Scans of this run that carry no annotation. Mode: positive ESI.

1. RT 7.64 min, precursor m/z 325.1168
105.0362	85
208.1602	26
226.2098	6
265.0407	16
267.2427	7
289.2391	13
297.1824	9
298.8592	7
307.2098	54
308.2989	100

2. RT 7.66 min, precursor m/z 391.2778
113.0768	28
148.9536	80
166.9694	18
261.0385	22
278.0979	4
279.1193	100

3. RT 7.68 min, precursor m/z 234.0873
105.1432	24
160.8640	5
173.9550	9
175.0188	38
178.2079	7
190.1880	7
192.1676	27
206.0440	20
216.1286	100
216.8761	37

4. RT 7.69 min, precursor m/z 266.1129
188.0676	2
206.0932	7
223.9747	13
224.9755	29
234.0878	43
266.1138	100

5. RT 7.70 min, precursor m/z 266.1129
145.0581	9
207.1916	9
210.1259	11
224.1237	18
224.9680	11
234.0997	92
235.1160	10
238.1858	8
248.0959	100
249.1948	23

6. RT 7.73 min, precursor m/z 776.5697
466.2544	5
570.1813	5
591.6342	100
592.4698	8
692.4443	6
732.0834	10
746.2301	7
758.3097	18
759.5814	20
767.8279	14

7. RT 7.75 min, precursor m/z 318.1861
198.1656	5
230.0120	7
254.1081	5
255.1014	7
258.0941	9
274.0421	5
276.7709	10
282.2437	5
300.2168	29
301.2221	100

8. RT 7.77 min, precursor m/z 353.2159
162.0941	84
190.0956	3
244.2138	22
293.1560	3
321.2724	3
322.2007	5
335.1983	100
336.2240	6

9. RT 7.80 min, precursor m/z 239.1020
105.0718	19
133.1404	20
161.0122	74
177.1520	16
179.1453	9
183.1271	9
193.1935	17
195.0718	12
203.2436	19
221.0907	100

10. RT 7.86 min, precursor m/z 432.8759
208.9457	8
210.9108	10
318.8757	14
320.8935	100
322.8683	69
377.0712	10
415.2972	9

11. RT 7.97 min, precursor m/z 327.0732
133.0590	5
161.0005	3
174.9141	12
177.0364	3
250.9513	100
267.0589	8
269.0353	4
291.1915	3
309.1789	12
310.2762	4

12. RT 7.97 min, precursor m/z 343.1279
105.0321	100
106.0354	20
138.9907	15
221.0921	12
240.2287	58
265.9377	12
287.1008	16
320.8495	47
330.8425	9
343.1233	10

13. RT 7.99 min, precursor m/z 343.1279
105.0584	15
119.0136	6
221.0580	47
231.1533	10
240.2571	32
243.1043	10
283.0757	7
287.1046	9
325.1211	100
326.1089	33

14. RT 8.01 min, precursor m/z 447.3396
138.9908	20
149.0214	23
179.0336	9
316.8520	21
318.8513	55
356.8941	18
358.8937	40
367.7425	8
407.7834	100
417.7767	15

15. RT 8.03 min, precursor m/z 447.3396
141.0602	73
289.2032	88
307.2442	54
387.1657	38
403.0337	32
411.1713	23
429.2352	100
430.2150	37
431.1025	100
439.2442	31

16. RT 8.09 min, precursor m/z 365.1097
259.1810	9
262.2252	14
307.2243	17
320.7536	11
321.8242	12
323.0639	17
329.2583	16
333.2551	14
347.1360	100
348.1126	41

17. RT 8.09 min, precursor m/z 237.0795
105.0322	3
116.9665	56
134.9767	9
195.0332	100
227.9220	6
237.0789	10

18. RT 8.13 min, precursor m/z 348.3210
136.0107	73
228.1802	20
286.2040	18
288.1822	15
289.0557	22
292.7570	25
306.0702	15
330.2870	57
331.1883	100
340.1932	15

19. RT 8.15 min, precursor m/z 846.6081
562.3279	27
564.2933	24
566.4012	10
605.6023	13
661.0353	16
661.7142	100
679.6613	8
759.5483	19
827.7239	11
834.7834	8

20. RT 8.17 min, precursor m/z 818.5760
630.8593	6
633.5966	96
671.4917	8
720.6582	15
731.6643	20
774.6619	10
783.3844	100
800.6595	14
809.7148	9
814.0415	6

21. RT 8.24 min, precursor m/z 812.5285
207.9939	68
530.4188	4
605.7515	66
627.6820	86
645.7059	5
714.7649	43
725.6273	100
727.2411	4
794.2229	7
795.3250	5

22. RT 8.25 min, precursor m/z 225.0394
100.1107	30
105.0321	100
147.0425	18
165.0525	20
166.9548	36
179.1765	13
197.0932	15
207.1704	11
209.0256	64
211.0050	33

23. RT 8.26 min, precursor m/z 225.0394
105.1447	11
151.1211	8
155.1705	7
165.1196	9
169.1306	6
189.1991	15
207.1261	100
208.1487	9
209.0256	99
211.0132	7

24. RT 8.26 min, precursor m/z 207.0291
91.0531	23
129.0682	21
133.0988	7
140.9886	7
161.1299	6
164.9280	12
165.1108	11
179.0826	7
189.1614	14
207.0295	100

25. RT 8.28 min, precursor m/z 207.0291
135.1445	15
137.1583	12
146.9280	9
147.9531	8
163.1165	12
189.1068	100
190.0609	16
192.8886	15
202.9758	17
204.1792	12

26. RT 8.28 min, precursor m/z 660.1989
95.0843	5
181.0233	38
195.0392	4
227.0437	4
257.0535	14
275.0039	6
313.1153	61
369.1772	100
531.0543	4
587.1091	4

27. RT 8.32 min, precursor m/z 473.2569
340.8247	15
413.2048	14
415.2672	59
417.2997	21
428.5059	32
431.0373	20
431.8228	14
443.2090	20
455.3022	100
456.2309	30

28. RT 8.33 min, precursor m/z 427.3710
101.0584	49
111.0425	100
129.0527	64
136.0598	12
147.0625	8
269.2052	5
318.8508	3
409.2267	6

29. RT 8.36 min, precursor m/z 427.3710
110.9972	3
128.9735	14
269.1550	100
287.1679	30
409.1445	8
410.1634	8

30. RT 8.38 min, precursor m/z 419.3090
127.0312	39
149.0366	17
265.2089	8
275.1259	100
293.1243	52
359.0099	17
391.7597	9
401.1854	33
402.1510	14
410.9232	10

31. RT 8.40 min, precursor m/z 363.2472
149.0292	12
247.0704	100
265.1746	22
302.1711	4
303.2726	8
304.0075	4
321.9883	3
331.1720	4
345.1455	26
346.1938	8

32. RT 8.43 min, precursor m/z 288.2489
106.0848	100
177.0647	5
178.0681	12
227.1969	38
270.2385	5

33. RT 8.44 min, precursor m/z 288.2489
106.0769	100
178.1483	7
227.2600	32
270.2022	29
271.1235	18

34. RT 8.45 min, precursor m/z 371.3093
101.0583	12
111.0425	34
116.9663	13
129.0528	39
147.0627	9
195.0330	100
268.2596	42
269.1262	30
310.9915	10
329.0025	12

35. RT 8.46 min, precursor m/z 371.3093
128.9807	17
147.0317	20
241.0764	28
259.1096	100
268.3011	20
269.0580	7
271.0284	8
353.0774	20
354.1914	6
355.0851	26

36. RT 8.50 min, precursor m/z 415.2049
119.0510	100
127.0494	6
133.0196	6
277.0069	8
279.1004	6
295.0596	33
369.3854	3
397.2622	17
398.2393	4
406.8947	4

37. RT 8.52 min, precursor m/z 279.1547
148.9933	23
159.0848	5
167.1383	8
205.0197	100
219.1037	10
221.1556	11
235.9634	6
243.1527	9
261.2074	82
262.1010	5

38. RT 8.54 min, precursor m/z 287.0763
177.0308	100
178.0802	3
227.2355	10
231.1255	3
245.0713	10
269.2126	28
270.1861	8

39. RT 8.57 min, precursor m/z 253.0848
105.0322	11
108.9251	6
116.9665	4
117.0682	8
121.0630	8
133.0630	100
220.1091	7
221.1121	9
229.9202	19
239.9154	5

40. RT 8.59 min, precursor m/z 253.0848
121.0904	6
133.0932	21
151.1110	6
175.0786	7
192.9684	24
194.9599	36
207.1191	7
210.9560	33
217.0782	23
235.1444	100

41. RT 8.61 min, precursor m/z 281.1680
183.1842	5
184.9007	5
203.0474	6
207.0754	7
221.1158	18
222.9682	5
235.2594	11
245.1650	11
249.1628	6
263.2006	100

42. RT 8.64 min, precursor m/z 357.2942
105.0321	6
115.0374	19
227.9215	7
236.1033	4
237.1076	8
267.9639	32
298.8424	5
316.8536	100
317.8553	5
326.8488	20

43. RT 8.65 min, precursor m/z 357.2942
113.1482	10
114.9958	29
132.9777	22
227.1443	14
237.1363	5
245.1273	100
297.1885	11
316.1508	5
339.1324	23
340.1823	9

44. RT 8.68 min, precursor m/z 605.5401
95.0843	66
97.0999	32
109.0997	44
111.1153	20
121.0994	27
123.1152	24
135.1149	28
149.1304	12
265.2491	23
605.5411	100

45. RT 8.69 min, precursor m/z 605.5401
265.2490	47
267.2905	26
476.2829	19
545.3877	32
561.1717	35
569.3342	20
570.4178	20
587.1500	44
588.0411	100
596.8327	44

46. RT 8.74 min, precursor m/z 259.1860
129.1135	18
147.0621	100
198.9208	10
214.1213	9
217.0594	6
217.8582	12
227.1838	12
231.1534	11
241.1464	90
242.1580	13

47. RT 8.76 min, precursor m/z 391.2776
71.0622	9
113.0812	29
148.9647	82
166.9321	16
261.0060	28
279.1195	100
373.1968	4

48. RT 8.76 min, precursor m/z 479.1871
163.0496	4
179.0445	4
181.0235	6
193.0596	3
283.1056	5
313.1157	14
369.1776	41
423.1274	53
449.1789	4
479.1892	100

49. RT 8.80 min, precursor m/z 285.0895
187.1408	14
211.0142	10
225.1236	27
227.0761	16
239.1915	79
243.2468	18
249.1860	11
257.2129	23
267.1819	100
268.1137	23

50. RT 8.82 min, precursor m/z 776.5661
184.1978	5
503.2876	9
557.9884	6
591.6038	100
630.5240	7
647.7713	5
654.5586	9
716.3428	8
758.3181	9
759.4789	5

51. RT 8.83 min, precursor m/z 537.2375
147.0785	100
149.0428	79
281.0473	60
282.0479	71
283.0473	26
299.0577	83
300.0582	88
344.9722	25
345.9711	25
416.0314	41

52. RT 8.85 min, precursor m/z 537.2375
281.0041	8
281.9731	12
403.1359	28
477.1220	3
479.2012	22
504.1674	31
515.1055	3
519.0720	16
520.1561	100
528.9568	6

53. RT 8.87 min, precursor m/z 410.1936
117.0683	21
219.0527	45
236.1289	24
350.0203	20
351.0984	20
352.2507	43
369.1783	22
375.3449	23
392.2814	100
393.2204	36

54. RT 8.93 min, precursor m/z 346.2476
200.1613	30
227.0587	27
241.2983	36
286.0851	35
287.1908	27
288.0858	25
303.0097	38
310.3111	34
328.1172	99
329.0534	100

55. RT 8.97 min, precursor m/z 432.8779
208.8848	7
210.8646	10
318.8965	12
320.8752	100
322.8835	71
377.1252	6
415.2759	6

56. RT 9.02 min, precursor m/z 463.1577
147.1148	4
275.0041	28
351.0344	32
407.0962	100
463.1579	28

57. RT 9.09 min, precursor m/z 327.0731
104.9629	35
174.9902	7
205.0964	16
207.0212	12
223.0428	12
250.9031	100
253.1548	6
267.1377	12
291.1269	6
309.1859	19

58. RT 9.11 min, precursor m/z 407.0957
346.8940	5
351.0201	100
352.1790	9
363.0057	4
389.2287	19
389.9480	4

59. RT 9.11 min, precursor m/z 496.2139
127.0137	40
181.0232	100
182.0266	41
195.0392	23
284.1084	27
313.1150	44
314.1188	96
364.0143	31
370.1804	100
440.1255	67

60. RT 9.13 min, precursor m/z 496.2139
370.2797	15
438.5193	4
439.2546	20
440.1054	100
461.1790	5
477.6907	6
478.3642	16
479.2867	97
491.1709	4
496.2165	15

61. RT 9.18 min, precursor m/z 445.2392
341.0611	14
348.2408	14
359.9711	16
385.2393	14
415.4538	29
425.0544	13
427.2020	52
428.3068	47
429.1490	100
436.8704	12

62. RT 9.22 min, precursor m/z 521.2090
461.3380	8
463.2060	28
465.1597	7
485.1953	8
486.3008	24
502.7828	18
503.4727	29
504.3906	100
512.3719	7
514.6525	13

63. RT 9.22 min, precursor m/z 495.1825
127.0137	5
179.0443	6
181.0234	12
195.0388	7
209.0543	5
283.1055	9
313.1155	27
369.1774	63
439.1220	88
495.1832	100

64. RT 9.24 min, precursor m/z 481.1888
111.0190	35
181.0234	89
182.0265	38
314.1189	48
315.1211	52
370.1808	45
371.1835	100
424.1305	34
425.1327	71
481.1936	46

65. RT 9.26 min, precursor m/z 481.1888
370.1684	12
371.1982	7
423.1191	15
424.1245	49
425.1131	48
463.2429	7
464.1685	100

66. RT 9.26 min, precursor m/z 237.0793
116.9665	60
134.9767	9
195.0332	100
227.9221	4
237.0790	11

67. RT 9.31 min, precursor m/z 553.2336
480.2805	6
492.9423	4
495.1556	100
508.9769	6
534.5276	5
535.2435	18
536.1964	8
553.2378	9

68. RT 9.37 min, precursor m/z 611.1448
147.1146	20
163.0129	12
239.0430	8
260.9882	8
356.0652	7
392.9841	11
422.9942	100
499.0242	5
555.0859	33
611.1475	25

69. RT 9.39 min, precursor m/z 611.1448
355.0256	13
356.0309	22
555.1473	100
594.1331	3

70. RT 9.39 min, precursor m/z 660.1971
95.0843	15
109.0993	10
110.0951	22
182.1626	20
182.1879	22
185.1507	12
313.1162	43
369.1771	100
587.1100	53
643.1702	29

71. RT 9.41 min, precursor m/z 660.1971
182.0979	7
600.5835	5
602.3069	16
617.9561	6
624.0439	5
625.4330	11
641.7316	9
642.5132	15
643.2508	100
644.0803	6

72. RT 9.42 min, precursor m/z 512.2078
104.1057	30
105.1235	3
126.1009	4
184.0705	100
288.3323	4
391.8601	4
415.9319	3
487.2333	4
494.3212	5

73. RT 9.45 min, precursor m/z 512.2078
184.0308	12
422.4481	4
426.8275	4
452.0146	4
453.9914	7
467.2690	10
491.0130	3
494.3239	41
495.2433	100
503.4814	10

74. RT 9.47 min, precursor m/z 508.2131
122.0582	10
410.1450	4
448.1507	4
449.1493	4
450.1169	5
463.1481	100
464.2658	4
478.2830	5
490.2315	15
491.3832	8

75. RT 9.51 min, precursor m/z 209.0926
103.1402	5
123.1479	9
130.9889	5
149.0902	17
151.1226	11
167.0626	16
177.0760	10
181.1656	5
191.1357	100
192.1748	5

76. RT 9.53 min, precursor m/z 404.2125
282.1742	16
283.0900	11
284.8493	14
304.2586	18
318.9333	17
344.0064	42
359.7709	28
360.9472	11
386.1230	96
387.2358	100

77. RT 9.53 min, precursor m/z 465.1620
275.0045	4
277.0084	5
321.0240	4
331.1260	72
369.1776	13
377.0864	29
387.1877	66
408.0995	9
409.1044	33
433.1480	100

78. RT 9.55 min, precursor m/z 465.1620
387.1494	63
408.0630	12
409.0554	77
433.1075	100

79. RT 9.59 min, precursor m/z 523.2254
450.0105	4
463.1129	100
464.2773	5
465.2237	46
466.0346	4
479.2125	13
486.9463	5
505.1008	74
506.2031	11

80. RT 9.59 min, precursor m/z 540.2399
179.0439	3
181.0231	5
195.0386	5
283.1049	6
313.1151	16
369.1768	36
439.1216	61
495.1828	100

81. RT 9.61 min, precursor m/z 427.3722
101.0584	48
111.0425	100
129.0528	62
136.0602	6
147.0629	5
188.1131	3
269.2079	4
409.2252	11

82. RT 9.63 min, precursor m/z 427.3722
128.9643	14
269.1263	100
287.1840	19
409.1181	6
410.2568	7

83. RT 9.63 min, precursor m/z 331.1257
98.9829	2
101.0584	6
175.0128	67
227.0432	6
231.0746	20
275.0639	18
331.1258	100

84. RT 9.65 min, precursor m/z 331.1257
83.1031	9
174.9698	66
231.1074	36
252.9891	30
255.0137	23
271.2373	12
275.0377	100
299.3374	14
313.2309	19
314.1723	11

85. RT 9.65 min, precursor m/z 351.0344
112.9984	13
141.0679	23
159.0782	15
165.0288	34
169.0738	7
175.0129	9
177.0286	29
195.0387	7
227.0434	28
351.0347	100

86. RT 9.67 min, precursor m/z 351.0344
140.9837	6
177.1347	7
261.2073	9
265.8984	6
277.2943	8
305.2242	19
319.1451	7
333.1523	100
334.2235	6
351.0349	100

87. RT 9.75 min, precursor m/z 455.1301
337.2465	23
367.2922	23
375.3096	69
377.1801	16
395.1284	24
396.7973	26
411.1327	26
437.2420	100
443.6955	18
446.7374	46

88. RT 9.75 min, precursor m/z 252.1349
117.0683	23
220.1088	50
252.1346	100

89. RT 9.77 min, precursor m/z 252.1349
171.9635	8
176.9802	11
192.0444	16
194.2296	12
206.1791	34
207.0824	12
220.0911	84
221.1349	8
234.1314	100
235.0731	64

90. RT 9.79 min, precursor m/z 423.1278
313.2222	100
314.0341	11
363.1346	12
367.3159	11
379.1117	10
387.3926	13
391.1645	20
405.2111	79
406.2138	17
414.8986	20

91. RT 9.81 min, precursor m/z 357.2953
105.0321	17
115.0374	38
227.9220	11
237.9194	3
267.9639	35
287.0025	8
298.8425	5
316.8537	100
326.8484	19

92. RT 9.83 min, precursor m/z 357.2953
113.0786	10
115.0157	30
133.0301	16
227.1576	12
245.1041	100
296.9995	5
312.8932	5
339.1931	34
340.1558	9
340.9456	7

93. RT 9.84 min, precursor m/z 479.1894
111.0193	5
163.0496	8
179.0443	7
181.0236	17
193.0597	6
283.1057	10
313.1158	27
369.1779	67
423.1276	76
479.1895	100

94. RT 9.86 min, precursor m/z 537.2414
147.0779	10
149.0426	10
281.0476	7
282.0480	10
299.0566	8
300.0584	12
369.1774	13
416.0302	11
423.1277	20
479.1885	100

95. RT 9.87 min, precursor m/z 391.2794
113.0639	30
148.9262	72
167.0309	16
260.2894	4
261.0193	27
279.0570	100
334.9901	11
373.1815	14
374.2043	3

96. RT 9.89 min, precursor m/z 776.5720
492.2736	6
518.1522	6
591.6328	100
656.4860	6
671.6453	6
716.5686	6
740.3865	6
754.6722	8
758.5768	10
759.5527	15

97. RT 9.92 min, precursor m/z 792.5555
605.6697	28
606.5913	37
607.6095	100
647.6261	9
673.2618	8
707.9301	10
732.8215	10
734.2899	12
774.4470	21
775.3730	29

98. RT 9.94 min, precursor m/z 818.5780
570.8245	5
633.7064	100
713.9559	8
721.1615	6
731.4709	20
765.6224	9
770.2385	6
800.5430	7
801.4227	6
818.5834	18

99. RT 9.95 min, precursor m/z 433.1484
98.9830	66
117.0085	8
147.0186	4
147.1148	7
208.9503	11
210.9470	14
244.9939	14
321.0243	11
377.0864	23
433.1481	100

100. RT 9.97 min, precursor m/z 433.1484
208.8553	8
210.8388	10
215.1170	5
244.9757	5
279.0689	8
318.9967	12
320.9041	100
322.9565	81
377.0433	49
388.1622	14

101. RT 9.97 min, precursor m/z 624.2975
128.1052	100
142.1206	37
146.1154	59
160.1308	20
160.9121	6
221.0820	3
423.1296	6
479.1885	37

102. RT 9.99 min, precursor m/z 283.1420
109.0998	1
227.0434	3
227.0797	19
265.2118	1
283.1418	100

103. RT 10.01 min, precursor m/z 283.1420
195.1376	5
209.0768	4
223.1188	8
227.0837	77
247.2183	27
248.1521	7
251.1218	7
255.2245	5
265.1626	100
266.0688	11

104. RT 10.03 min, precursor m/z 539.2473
479.1186	22
480.2401	26
481.1696	66
494.4149	15
495.1809	39
503.2024	14
506.1968	25
521.3450	49
522.2141	100
530.8899	13

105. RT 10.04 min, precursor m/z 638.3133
113.0581	14
128.1056	8
142.1205	100
156.1365	14
160.1311	22
337.0130	7
479.1931	14
526.1727	14
580.0115	7
582.2382	16

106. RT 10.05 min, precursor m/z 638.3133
465.2206	18
479.1825	100
493.1974	5
582.2839	10
620.3633	12
621.3885	8

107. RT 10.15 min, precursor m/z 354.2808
103.0365	100
175.0400	93
336.2672	10
337.1818	55

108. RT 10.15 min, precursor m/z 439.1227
127.0137	12
175.0129	4
179.0441	8
195.0387	17
209.0539	4
227.0433	9
257.0535	4
283.1052	9
313.1154	100
439.1217	26

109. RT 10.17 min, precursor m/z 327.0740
91.0531	10
98.9829	4
105.0321	61
129.0681	8
153.0677	2
207.1137	8
233.0326	4
249.0874	6
251.0429	2
327.0732	100

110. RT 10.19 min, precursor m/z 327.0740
105.0355	49
129.0235	6
205.0689	26
207.0714	100
221.1956	4
248.9825	7
250.9570	19
266.9904	5
309.1816	11

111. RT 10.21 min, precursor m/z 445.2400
329.1227	21
341.1389	16
389.2212	20
391.4739	18
399.2144	15
400.2068	15
417.3250	27
427.6797	48
429.1328	100
436.7530	77

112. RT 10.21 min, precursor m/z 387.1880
175.0129	12
231.0747	8
275.0640	9
331.1259	100
387.1877	10

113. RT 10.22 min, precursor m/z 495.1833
127.0138	10
179.0443	11
181.0235	30
195.0389	16
209.0543	7
283.1056	17
313.1157	52
369.1777	91
439.1225	100
495.1837	79

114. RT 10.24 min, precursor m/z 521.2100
391.0143	23
461.0524	27
464.0586	22
465.1097	87
477.2014	19
485.1549	23
493.2674	19
503.1489	100
504.3034	94
512.8417	43

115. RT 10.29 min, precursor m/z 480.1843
421.0613	11
422.2244	7
425.0771	25
435.3954	6
438.8080	6
445.1205	10
462.7201	6
463.3887	14
464.2362	100
472.2385	13

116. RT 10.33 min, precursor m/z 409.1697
219.1606	4
331.1976	10
349.1110	7
363.4254	5
374.2236	5
377.1402	20
391.1873	44
392.2346	14
400.6517	4
409.1684	100

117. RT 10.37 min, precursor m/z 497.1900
127.0137	33
181.0232	79
182.0265	35
183.0276	36
313.1152	36
314.1191	39
315.1210	72
371.1833	100
441.1270	72
497.1885	31

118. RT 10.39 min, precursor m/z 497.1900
227.1940	5
371.2543	22
436.3536	6
439.2150	10
440.2177	35
441.1404	100
442.1726	5
479.2501	23
480.3641	12
488.8394	6

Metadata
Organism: Homo sapiens
Mass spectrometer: LTQ Orbitrap Velos
Preparation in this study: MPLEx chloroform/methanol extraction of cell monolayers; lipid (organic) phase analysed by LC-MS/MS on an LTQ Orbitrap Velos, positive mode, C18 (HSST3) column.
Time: 7 h
Extract: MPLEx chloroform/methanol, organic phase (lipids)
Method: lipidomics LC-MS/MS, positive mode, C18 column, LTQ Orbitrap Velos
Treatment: pandemic H1N1 influenza virus (Cal04)
Strain: Calu-3
Material: cultured lung cells, lipid extract
Project: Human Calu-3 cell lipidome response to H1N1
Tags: omics, lipidomics, H7N9
